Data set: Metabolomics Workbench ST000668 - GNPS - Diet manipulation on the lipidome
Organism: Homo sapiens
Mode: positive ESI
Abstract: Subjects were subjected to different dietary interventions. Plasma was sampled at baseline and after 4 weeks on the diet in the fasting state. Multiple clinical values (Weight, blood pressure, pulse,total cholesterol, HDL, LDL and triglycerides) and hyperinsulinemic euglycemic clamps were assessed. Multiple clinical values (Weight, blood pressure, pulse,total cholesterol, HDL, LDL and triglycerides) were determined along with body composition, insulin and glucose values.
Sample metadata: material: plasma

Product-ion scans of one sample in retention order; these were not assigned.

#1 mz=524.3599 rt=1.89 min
[59.062, 1]
[104.108, 1]
[125.000, 2]
[184.073, 41]
[185.076, 6]
[186.076, 4]
[220.124, 1]
[235.147, 3]
[237.164, 1]
[331.146, 3]
[465.218, 2]
[492.345, 4]
[506.349, 7]
[510.277, 1]
[510.354, 67]
[524.360, 100]

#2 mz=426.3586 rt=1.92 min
[57.080, 2]
[60.084, 7]
[85.031, 11]
[89.071, 3]
[133.080, 7]
[137.098, 1]
[144.101, 2]
[148.995, 4]
[149.026, 16]
[153.069, 2]
[165.090, 2]
[167.030, 4]
[195.123, 7]
[251.048, 6]
[254.186, 6]
[341.099, 2]
[341.197, 7]
[341.263, 89]
[363.319, 2]
[367.277, 7]
[391.279, 2]
[408.340, 5]
[408.369, 29]
[409.346, 4]
[426.357, 100]

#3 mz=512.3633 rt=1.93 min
[89.059, 3]
[125.004, 5]
[133.087, 9]
[149.023, 5]
[163.154, 4]
[177.092, 2]
[184.072, 21]
[185.077, 11]
[186.076, 8]
[195.118, 3]
[217.116, 2]
[241.151, 2]
[317.248, 7]
[327.201, 10]
[331.141, 3]
[341.092, 4]
[341.265, 74]
[363.310, 4]
[367.291, 5]
[408.349, 3]
[408.368, 10]
[409.343, 11]
[426.357, 100]
[459.378, 10]
[477.404, 4]
[495.393, 11]
[510.725, 4]
[512.360, 53]

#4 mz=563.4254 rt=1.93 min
[124.999, 2]
[184.073, 30]
[339.251, 5]
[339.288, 2]
[504.345, 10]
[520.684, 1]
[522.355, 100]
[563.426, 18]

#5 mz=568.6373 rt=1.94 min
[184.073, 12]
[283.186, 2]
[327.296, 1]
[339.249, 17]
[339.286, 1]
[445.275, 2]
[504.344, 9]
[510.354, 12]
[518.254, 2]
[520.696, 1]
[522.355, 100]
[561.633, 1]
[563.319, 4]
[563.428, 53]

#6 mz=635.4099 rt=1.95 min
[371.227, 14]
[553.430, 4]
[570.456, 67]
[619.437, 100]
[635.411, 59]

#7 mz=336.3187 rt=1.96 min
[55.057, 6]
[57.073, 10]
[67.058, 3]
[71.089, 5]
[81.068, 1]
[83.085, 2]
[89.061, 17]
[95.085, 3]
[107.073, 2]
[119.088, 2]
[123.084, 2]
[123.117, 1]
[128.100, 3]
[133.087, 12]
[135.117, 2]
[142.119, 1]
[147.116, 3]
[151.096, 100]
[154.114, 2]
[169.164, 1]
[193.195, 1]
[301.292, 3]
[319.287, 44]
[325.212, 16]
[325.231, 3]
[325.294, 3]

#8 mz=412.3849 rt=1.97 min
[59.063, 51]
[133.085, 9]
[147.117, 1]
[151.096, 94]
[153.126, 3]
[163.145, 3]
[169.155, 2]
[212.205, 2]
[319.283, 100]
[319.318, 3]
[325.195, 4]
[325.214, 26]
[336.133, 8]
[336.177, 11]
[336.322, 28]

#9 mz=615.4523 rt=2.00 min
[89.061, 4]
[133.086, 15]
[134.089, 3]
[177.111, 8]
[178.114, 3]
[221.137, 2]
[327.202, 2]
[339.288, 3]
[415.253, 22]
[416.257, 30]
[473.263, 17]
[485.262, 43]
[526.427, 2]
[532.335, 35]
[532.388, 3]
[544.336, 100]
[544.402, 2]
[598.458, 17]

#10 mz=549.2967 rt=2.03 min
[59.062, 1]
[119.086, 10]
[120.089, 4]
[133.064, 2]
[184.072, 2]
[263.127, 1]
[264.130, 1]
[283.174, 6]
[398.203, 2]
[412.181, 2]
[433.157, 1]
[465.377, 4]
[482.360, 5]
[482.404, 24]
[490.237, 1]
[531.168, 1]
[531.271, 6]
[531.386, 100]
[532.276, 24]
[532.335, 1]

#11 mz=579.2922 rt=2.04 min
[59.062, 4]
[119.085, 5]
[120.089, 3]
[133.065, 2]
[184.073, 4]
[185.075, 2]
[263.127, 3]
[264.132, 4]
[283.173, 2]
[377.097, 2]
[397.199, 3]
[398.206, 5]
[411.179, 2]
[412.184, 2]
[433.151, 2]
[465.182, 2]
[465.375, 5]
[482.356, 6]
[482.405, 20]
[489.227, 2]
[490.239, 4]
[531.272, 5]
[531.385, 100]
[532.276, 59]
[534.286, 4]
[549.312, 50]
[549.371, 48]
[579.296, 14]

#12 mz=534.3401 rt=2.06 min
[104.105, 1]
[184.073, 31]
[244.995, 2]
[258.108, 1]
[321.027, 2]
[327.287, 5]
[335.173, 1]
[377.090, 6]
[433.152, 48]
[433.268, 3]
[457.284, 4]
[474.266, 2]
[475.270, 7]
[478.210, 2]
[489.213, 3]
[492.342, 17]
[508.735, 2]
[510.354, 100]
[516.357, 10]
[517.245, 1]
[534.338, 22]

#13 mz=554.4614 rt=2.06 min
[119.085, 10]
[133.064, 5]
[135.081, 1]
[184.073, 5]
[235.148, 2]
[243.102, 1]
[263.128, 12]
[279.120, 1]
[307.117, 4]
[327.202, 2]
[377.094, 1]
[397.200, 9]
[411.179, 6]
[433.152, 9]
[457.147, 1]
[475.270, 3]
[489.236, 6]
[492.347, 2]
[509.179, 2]
[510.353, 14]
[516.360, 1]
[530.353, 2]
[531.272, 100]
[534.267, 4]
[534.340, 5]
[548.306, 37]
[548.367, 26]
[554.459, 12]

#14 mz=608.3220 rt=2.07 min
[263.128, 3]
[397.201, 5]
[411.175, 3]
[492.276, 1]
[531.271, 31]
[534.279, 1]
[548.301, 3]
[554.257, 3]
[554.462, 1]
[575.410, 7]
[576.328, 46]
[576.413, 5]
[589.325, 100]
[589.435, 2]
[591.457, 1]
[608.321, 26]

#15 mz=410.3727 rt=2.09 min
[59.063, 76]
[133.102, 4]
[135.119, 7]
[137.132, 2]
[145.113, 5]
[147.079, 6]
[147.114, 12]
[147.127, 4]
[149.126, 5]
[161.132, 5]
[195.174, 8]
[257.239, 7]
[307.303, 8]
[317.248, 11]
[317.285, 6]
[319.291, 3]
[335.251, 6]
[335.269, 6]
[335.292, 68]
[335.323, 10]
[336.306, 17]
[336.326, 4]
[352.319, 100]
[353.186, 58]
[353.262, 4]
[353.326, 33]
[353.346, 6]
[410.375, 31]

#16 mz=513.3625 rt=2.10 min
[124.999, 1]
[184.073, 26]
[185.076, 7]
[328.295, 1]
[377.091, 3]
[433.151, 2]
[455.132, 3]
[457.148, 1]
[489.215, 4]
[493.347, 10]
[510.353, 4]
[511.197, 5]
[511.358, 100]
[513.363, 10]

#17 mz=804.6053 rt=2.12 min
[133.086, 6]
[177.111, 4]
[221.137, 1]
[283.173, 1]
[327.201, 1]
[371.226, 17]
[511.353, 3]
[528.437, 3]
[553.430, 14]
[570.233, 5]
[570.346, 1]
[570.456, 96]
[591.356, 12]
[804.602, 100]

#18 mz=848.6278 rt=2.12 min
[133.086, 3]
[177.112, 3]
[371.226, 4]
[553.432, 5]
[570.226, 1]
[570.456, 31]
[591.358, 13]
[635.385, 5]
[804.602, 100]
[848.627, 53]

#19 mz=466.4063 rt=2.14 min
[177.111, 2]
[239.149, 24]
[413.345, 2]
[421.352, 14]
[431.351, 2]
[438.377, 27]
[442.699, 1]
[443.333, 100]
[449.364, 2]
[466.409, 8]

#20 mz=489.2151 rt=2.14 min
[147.021, 10]
[165.032, 4]
[175.015, 2]
[223.050, 1]
[239.147, 23]
[241.062, 2]
[321.029, 20]
[377.091, 53]
[403.358, 1]
[421.352, 17]
[431.357, 2]
[433.153, 34]
[437.145, 2]
[438.379, 26]
[441.921, 1]
[443.334, 100]
[449.358, 2]
[466.408, 13]
[489.216, 30]

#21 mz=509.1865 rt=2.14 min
[147.020, 10]
[147.114, 2]
[165.031, 12]
[175.017, 3]
[184.072, 2]
[223.049, 2]
[239.148, 14]
[241.063, 4]
[254.980, 2]
[271.202, 3]
[321.028, 37]
[323.033, 3]
[335.176, 3]
[377.090, 89]
[381.086, 2]
[421.352, 18]
[433.153, 53]
[436.166, 3]
[437.147, 5]
[438.379, 28]
[443.259, 2]
[443.333, 100]
[449.354, 2]
[466.408, 19]
[489.217, 39]
[489.366, 13]
[492.218, 5]
[493.211, 3]

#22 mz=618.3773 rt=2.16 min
[88.113, 29]
[119.086, 1]
[327.289, 4]
[429.240, 1]
[473.262, 46]
[509.403, 1]
[526.430, 5]
[531.273, 1]
[532.276, 9]
[532.337, 77]
[532.385, 7]
[618.376, 100]

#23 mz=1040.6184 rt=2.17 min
[184.073, 1]
[473.263, 1]
[492.344, 2]
[510.355, 100]
[532.337, 3]
[553.256, 1]
[618.378, 12]
[618.477, 3]
[630.378, 3]
[1040.620, 16]

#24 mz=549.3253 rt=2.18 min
[119.086, 26]
[120.089, 9]
[133.064, 5]
[134.068, 2]
[235.148, 1]
[263.128, 5]
[264.131, 4]
[307.117, 2]
[308.120, 2]
[377.090, 2]
[377.325, 2]
[397.201, 4]
[398.203, 8]
[411.180, 2]
[412.182, 3]
[433.154, 1]
[489.214, 2]
[491.221, 1]
[508.373, 4]
[531.273, 20]
[531.383, 10]
[532.277, 100]

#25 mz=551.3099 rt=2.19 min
[119.085, 15]
[120.088, 8]
[133.064, 4]
[134.067, 2]
[236.152, 1]
[263.128, 8]
[264.130, 6]
[307.120, 2]
[308.121, 2]
[313.204, 1]
[321.029, 3]
[331.213, 1]
[377.091, 3]
[397.198, 3]
[398.203, 8]
[411.178, 2]
[412.186, 4]
[433.156, 1]
[489.214, 3]
[491.226, 1]
[508.370, 2]
[531.274, 11]
[531.383, 3]
[532.275, 100]
[534.284, 10]
[549.301, 13]
[549.375, 1]
[551.312, 2]

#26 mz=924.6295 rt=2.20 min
[195.121, 19]
[377.324, 25]
[394.351, 48]
[419.179, 2]
[456.140, 1]
[512.199, 2]
[531.274, 2]
[532.275, 12]
[534.280, 1]
[549.298, 2]
[551.491, 1]
[553.254, 100]
[615.516, 1]
[632.394, 24]

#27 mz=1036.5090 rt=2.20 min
[119.085, 4]
[133.064, 1]
[195.122, 3]
[263.127, 1]
[307.117, 2]
[377.324, 9]
[394.352, 15]
[397.200, 5]
[411.178, 3]
[489.212, 1]
[506.358, 1]
[531.273, 100]
[532.278, 2]
[547.267, 2]
[548.299, 47]
[553.254, 20]
[632.393, 5]
[924.612, 2]
[1036.506, 29]

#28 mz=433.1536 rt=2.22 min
[57.073, 1]
[147.020, 1]
[147.117, 2]
[215.143, 1]
[223.051, 2]
[279.116, 1]
[301.210, 3]
[313.204, 11]
[321.025, 3]
[331.215, 13]
[333.244, 1]
[335.175, 3]
[355.217, 2]
[355.251, 2]
[373.226, 2]
[373.261, 3]
[377.092, 8]
[399.307, 100]
[415.280, 8]
[433.154, 24]

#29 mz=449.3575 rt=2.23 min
[147.019, 1]
[147.116, 3]
[165.031, 2]
[215.142, 3]
[223.053, 2]
[241.063, 1]
[243.173, 1]
[244.993, 2]
[271.198, 2]
[279.114, 3]
[301.209, 4]
[313.202, 7]
[321.029, 7]
[331.213, 11]
[335.176, 3]
[355.207, 1]
[355.247, 3]
[373.226, 2]
[373.261, 4]
[377.093, 9]
[399.307, 100]
[415.279, 7]
[415.306, 1]
[433.153, 31]
[433.328, 3]
[449.352, 5]

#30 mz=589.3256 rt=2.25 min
[59.063, 16]
[119.086, 1]
[133.065, 1]
[263.127, 2]
[307.115, 1]
[397.199, 3]
[411.179, 1]
[531.273, 24]
[576.330, 31]
[589.327, 100]

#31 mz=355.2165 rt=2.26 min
[133.084, 3]
[133.098, 1]
[151.096, 100]
[220.055, 1]
[245.225, 2]
[255.208, 1]
[273.224, 2]
[280.265, 5]
[295.209, 1]
[313.204, 12]
[331.217, 13]
[333.300, 24]
[350.282, 1]
[350.327, 18]

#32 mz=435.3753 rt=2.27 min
[59.061, 5]
[151.096, 44]
[195.121, 4]
[229.003, 4]
[245.222, 5]
[263.230, 3]
[280.102, 3]
[280.153, 1]
[280.260, 7]
[285.180, 2]
[313.202, 21]
[331.214, 24]
[333.299, 21]
[333.337, 1]
[336.219, 1]
[350.303, 2]
[350.330, 15]
[350.355, 1]
[354.159, 3]
[355.111, 2]
[355.224, 4]
[355.249, 1]
[355.280, 100]
[373.260, 7]
[377.325, 1]
[415.298, 9]
[422.384, 19]

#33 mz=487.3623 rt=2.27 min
[149.022, 2]
[151.095, 22]
[163.104, 2]
[195.123, 3]
[235.105, 8]
[245.227, 2]
[263.238, 2]
[280.104, 5]
[313.202, 10]
[331.217, 16]
[333.299, 22]
[350.326, 17]
[354.148, 1]
[355.249, 11]
[355.281, 100]
[373.268, 4]
[377.328, 5]
[381.247, 3]
[395.193, 1]
[415.323, 4]
[422.354, 3]
[422.382, 17]
[435.185, 2]
[435.304, 3]
[435.347, 8]
[435.383, 1]
[487.360, 86]

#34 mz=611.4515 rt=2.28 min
[184.072, 11]
[279.230, 7]
[321.027, 18]
[331.216, 9]
[355.280, 7]
[377.090, 38]
[433.150, 39]
[435.351, 8]
[455.137, 21]
[487.361, 17]
[489.214, 59]
[493.341, 6]
[506.236, 9]
[510.356, 8]
[511.196, 44]
[511.355, 100]
[542.477, 8]
[551.436, 13]
[558.459, 7]
[559.475, 8]
[560.469, 9]
[569.229, 71]
[569.414, 29]
[576.472, 11]
[577.475, 19]
[594.481, 16]
[595.432, 47]
[595.481, 14]

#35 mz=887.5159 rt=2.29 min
[133.085, 3]
[177.111, 3]
[221.137, 2]
[371.228, 1]
[399.305, 14]
[415.252, 7]
[459.276, 24]
[511.350, 1]
[577.480, 1]
[595.489, 2]
[611.470, 2]
[628.496, 32]
[655.500, 3]
[672.420, 5]
[672.522, 100]

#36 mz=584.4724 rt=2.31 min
[89.060, 3]
[124.999, 1]
[133.085, 9]
[177.112, 5]
[184.073, 27]
[221.138, 1]
[265.164, 1]
[283.175, 1]
[327.201, 1]
[371.227, 30]
[383.196, 1]
[383.331, 1]
[506.356, 2]
[522.698, 1]
[524.370, 46]
[567.447, 3]
[582.606, 1]
[584.473, 100]

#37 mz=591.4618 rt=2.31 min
[59.062, 2]
[133.085, 4]
[177.111, 5]
[184.072, 3]
[283.172, 2]
[327.206, 1]
[371.227, 34]
[506.353, 2]
[524.368, 24]
[567.443, 4]
[584.394, 1]
[584.472, 100]
[591.454, 15]

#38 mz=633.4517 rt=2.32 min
[337.234, 2]
[339.248, 2]
[371.227, 2]
[524.371, 3]
[573.418, 2]
[575.468, 2]
[584.471, 12]
[591.338, 2]
[591.448, 4]
[593.475, 1]
[615.458, 18]
[617.177, 1]
[617.473, 100]
[633.452, 28]

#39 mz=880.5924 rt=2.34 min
[119.086, 7]
[133.064, 2]
[151.095, 3]
[184.072, 6]
[333.300, 3]
[350.326, 8]
[397.200, 3]
[531.274, 44]
[548.297, 19]
[552.437, 2]
[575.464, 2]
[584.469, 10]
[584.491, 3]
[591.455, 5]
[593.472, 2]
[615.458, 15]
[617.472, 100]
[633.451, 60]
[650.436, 36]
[650.505, 2]
[653.346, 3]
[653.404, 4]
[653.429, 4]
[653.463, 3]
[653.545, 39]
[710.426, 3]
[844.521, 2]
[880.583, 13]

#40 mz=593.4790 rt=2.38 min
[146.981, 2]
[327.202, 2]
[341.302, 6]
[487.278, 44]
[523.420, 2]
[540.444, 20]
[546.350, 100]
[546.402, 21]
[558.456, 4]
[575.461, 2]
[576.465, 3]

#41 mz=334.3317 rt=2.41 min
[109.098, 2]
[119.084, 1]
[121.098, 1]
[123.115, 2]
[133.100, 6]
[145.100, 2]
[147.116, 6]
[149.132, 1]
[159.116, 3]
[173.131, 3]
[184.078, 2]
[201.161, 4]
[207.134, 3]
[257.226, 15]
[285.220, 1]
[289.271, 34]
[294.173, 3]
[306.173, 1]
[306.244, 2]
[306.298, 5]
[311.144, 1]
[311.176, 1]
[311.201, 1]
[311.254, 100]
[317.247, 27]
[334.332, 12]

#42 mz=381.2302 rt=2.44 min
[135.118, 6]
[147.114, 8]
[149.029, 4]
[149.146, 9]
[150.027, 4]
[159.116, 5]
[189.129, 5]
[201.165, 8]
[203.058, 5]
[220.126, 17]
[223.151, 6]
[235.146, 9]
[257.224, 26]
[275.234, 4]
[289.250, 8]
[307.299, 5]
[313.206, 6]
[317.250, 26]
[317.287, 5]
[321.207, 6]
[331.147, 14]
[331.212, 6]
[335.294, 33]
[339.222, 36]
[352.282, 17]
[352.324, 17]
[355.283, 100]
[357.229, 7]

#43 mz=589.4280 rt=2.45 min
[59.063, 5]
[177.112, 4]
[184.073, 1]
[283.174, 34]
[331.144, 1]
[355.277, 2]
[479.391, 11]
[496.339, 5]
[496.419, 67]
[545.399, 100]
[546.348, 3]
[589.426, 26]

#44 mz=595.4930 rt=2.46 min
[177.110, 2]
[197.156, 1]
[283.175, 29]
[331.146, 1]
[355.283, 1]
[381.264, 1]
[405.370, 1]
[479.392, 11]
[485.216, 1]
[487.285, 2]
[496.342, 3]
[496.418, 71]
[543.664, 1]
[545.349, 2]
[545.401, 100]
[546.347, 1]
[559.465, 3]
[560.472, 5]
[577.478, 2]
[589.323, 11]
[589.427, 55]
[595.489, 5]

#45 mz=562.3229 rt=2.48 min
[104.108, 2]
[124.999, 5]
[184.073, 79]
[258.108, 2]
[341.305, 6]
[447.284, 2]
[503.252, 5]
[506.360, 21]
[524.369, 100]
[562.326, 34]

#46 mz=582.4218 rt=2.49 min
[184.073, 10]
[503.253, 4]
[506.358, 7]
[524.370, 100]
[562.326, 27]
[582.422, 8]

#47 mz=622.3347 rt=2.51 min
[104.106, 1]
[133.085, 2]
[177.111, 2]
[184.073, 11]
[219.174, 33]
[220.177, 26]
[283.174, 1]
[327.201, 1]
[371.227, 26]
[465.229, 1]
[477.226, 1]
[503.241, 2]
[506.291, 3]
[524.367, 3]
[525.373, 5]
[526.377, 4]
[549.442, 1]
[562.312, 5]
[567.445, 8]
[583.383, 15]
[584.386, 38]
[584.471, 100]
[622.335, 53]

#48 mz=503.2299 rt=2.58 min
[123.117, 1]
[147.022, 2]
[149.023, 5]
[177.110, 7]
[191.077, 2]
[195.121, 99]
[209.078, 2]
[225.040, 1]
[239.147, 16]
[251.046, 2]
[279.152, 1]
[297.077, 2]
[299.056, 1]
[377.085, 8]
[391.281, 6]
[391.340, 100]
[408.365, 49]
[417.374, 2]
[435.358, 3]
[463.373, 2]
[480.354, 4]
[480.423, 79]
[503.236, 5]

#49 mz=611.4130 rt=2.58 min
[147.017, 3]
[151.094, 3]
[177.110, 4]
[184.072, 8]
[195.122, 93]
[195.819, 2]
[223.214, 4]
[239.147, 9]
[296.231, 3]
[299.076, 3]
[377.090, 15]
[391.288, 8]
[391.338, 100]
[408.364, 66]
[433.162, 11]
[437.161, 7]
[445.359, 4]
[480.341, 18]
[480.385, 3]
[480.424, 69]
[501.782, 3]
[502.982, 3]
[503.215, 4]
[503.383, 47]
[524.366, 25]
[576.468, 11]
[594.483, 5]
[611.412, 60]

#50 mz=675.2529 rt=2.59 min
[337.023, 10]
[393.084, 12]
[469.116, 7]
[525.178, 39]
[581.240, 100]
[637.302, 62]
[675.258, 38]

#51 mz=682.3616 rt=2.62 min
[525.177, 2]
[581.240, 8]
[637.303, 17]
[659.285, 29]
[680.177, 1]
[682.360, 100]
